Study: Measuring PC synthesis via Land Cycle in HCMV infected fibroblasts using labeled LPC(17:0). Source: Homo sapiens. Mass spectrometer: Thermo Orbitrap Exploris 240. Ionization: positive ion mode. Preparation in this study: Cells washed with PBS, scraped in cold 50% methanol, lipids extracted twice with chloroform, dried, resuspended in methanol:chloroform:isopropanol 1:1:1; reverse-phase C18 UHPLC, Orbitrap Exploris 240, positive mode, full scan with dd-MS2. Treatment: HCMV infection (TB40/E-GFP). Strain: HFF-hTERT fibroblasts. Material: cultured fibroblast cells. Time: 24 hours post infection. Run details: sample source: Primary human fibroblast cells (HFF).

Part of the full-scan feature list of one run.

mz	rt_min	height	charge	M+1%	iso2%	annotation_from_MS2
635.464	7.73	9.8e5	1	39	-
740.558	7.73	7.5e5	-	-	-
696.613	7.73	6.4e5	1	45	-
641.546	7.73	6.4e5	-	-	-
747.637	7.74	1.8e6	1	44	-	C42H87N2O6P [M+H]+
724.525	7.74	1.7e6	1	42	-	C39H76NO7P [M+Na]+
732.590	7.74	1.1e6	-	-	-
803.631	7.76	2.1e7	1	50	12
798.600	7.76	1.5e7	1	53	16
836.615	7.77	2.3e6	1	59	22
796.582	7.78	1.0e7	-	-	-
718.574	7.78	2.6e6	-	-	-	C40H81NO7P+
1194.816	7.78	9.4e5	1	77	-
778.625	7.80	4.6e6	-	-	-
720.553	7.80	1.6e6	1	33	-
869.600	7.80	9.8e5	1	40	-
774.599	7.81	1.6e8	1	49	13
779.631	7.81	1.2e8	1	46	12
554.550	7.81	1.3e7	1	39	6
576.532	7.81	2.0e6	1	41	-
864.568	7.81	1.5e6	1	42	14
824.616	7.81	1.4e6	-	-	-
655.671	7.81	1.2e6	-	-	-
536.540	7.81	8.2e5	-	-	-
681.666	7.81	5.9e5	-	-	-
760.640	7.81	5.9e5	-	-	-
728.558	7.82	2.9e6	1	38	-
776.558	7.82	2.6e6	1	59	-	C45H79NO7P+
750.540	7.82	8.9e5	-	-	-
812.555	7.82	6.2e5	-	-	-
798.540	7.84	9.0e5	1	56	-
799.097	7.84	7.3e5	-	-	-
586.504	7.85	3.4e7	1	39	8	C34H64O6 [M+NH4]+
670.597	7.85	2.3e7	1	47	9
425.362	7.85	1.2e7	1	28	3	C26H49O4+
397.331	7.85	1.2e7	1	24	5
591.459	7.85	1.1e7	1	32	8
628.550	7.85	2.8e6	1	41	14
607.433	7.85	2.4e6	1	34	8
1159.928	7.85	1.2e6	1	90	-
719.577	7.85	1.1e6	-	-	-
613.514	7.85	1.1e6	1	31	-
759.636	7.85	1.1e6	-	-	-
668.582	7.85	1.0e6	1	37	-
841.647	7.85	6.6e5	1	57	-
600.519	7.85	6.2e5	1	55	-
209.117	7.85	6.0e5	-	-	-	C12H17O3+
656.582	7.86	4.4e6	1	43	10
369.300	7.86	2.0e6	1	36	-	C22H41O4+
782.605	7.86	1.4e6	1	42	12
569.477	7.86	6.3e5	1	48	-
752.558	7.88	5.3e6	1	53	11
774.541	7.88	2.0e6	1	59	-
720.590	7.88	1.4e6	1	44	12
566.550	7.88	1.3e6	1	41	-
829.647	7.88	1.2e6	1	61	-
588.532	7.88	8.1e5	-	-	-
770.568	7.89	8.1e6	1	47	8
548.540	7.89	3.2e6	1	35	-	Cer 36:1;O2, C36H71NO3 [M+H-H2O]+
792.550	7.89	2.5e6	1	62	12
746.569	7.90	1.7e7	1	47	-
768.550	7.90	5.2e6	1	42	-
785.652	7.90	2.5e6	1	51	15	SM 40:2;O2, C45H89N2O6P [M+H]+
790.532	7.90	1.4e6	1	34	-
605.550	7.90	7.3e5	1	44	-
812.615	7.92	9.0e6	-	-	-	PC 38:3, C46H86NO8P [M+H]+
744.589	7.92	3.5e6	1	42	-
814.622	7.92	1.3e6	-	-	-
662.608	7.93	1.8e6	1	52	9	C42H80NO4+
994.715	7.93	8.9e5	1	57	-
740.558	7.93	8.3e5	1	44	-
972.733	7.94	1.0e6	1	71	30
818.566	7.94	6.1e5	1	47	-
716.558	7.97	1.1e6	1	38	-	C40H79NO7P+
778.574	7.97	9.5e5	-	-	-	C45H81NO7P+
767.631	7.98	1.3e7	1	47	13
800.616	7.98	6.5e6	-	-	-	C45H86NO8P [M+H]+
762.600	8.00	1.6e7	1	50	13	C42H84NO8P [M+H]+
805.647	8.00	4.8e6	1	49	15
813.619	8.00	4.8e6	-	-	-
746.605	8.00	4.6e6	1	54	15
817.647	8.00	1.8e6	1	55	16
770.605	8.00	1.4e6	1	46	-
811.668	8.01	4.5e6	1	59	16	SM 42:3;O2, C47H91N2O6P [M+H]+
784.583	8.02	2.8e6	1	52	-	C42H84NNaO8P+
806.566	8.02	8.4e5	1	48	-
833.649	8.02	6.3e5	-	-	-
568.566	8.05	4.1e6	1	32	-	Cer 36:0;O2, C36H73NO3 [M+H]+
838.631	8.05	1.8e6	1	63	-
796.621	8.05	1.4e6	1	54	18
789.619	8.06	2.8e7	-	-	-
755.577	8.08	6.4e5	-	-	-
684.202	8.09	5.6e6	1	54	36
878.584	8.09	6.4e5	1	58	19
788.615	8.10	5.7e7	-	-	-	C44H87NO8P+
793.647	8.10	8.6e6	1	50	13
790.622	8.10	7.4e6	-	-	-
1136.802	8.10	2.5e6	1	76	27
1158.784	8.10	2.0e6	1	59	24
772.621	8.10	1.4e6	1	52	-	C44H86NO7P [M+H]+
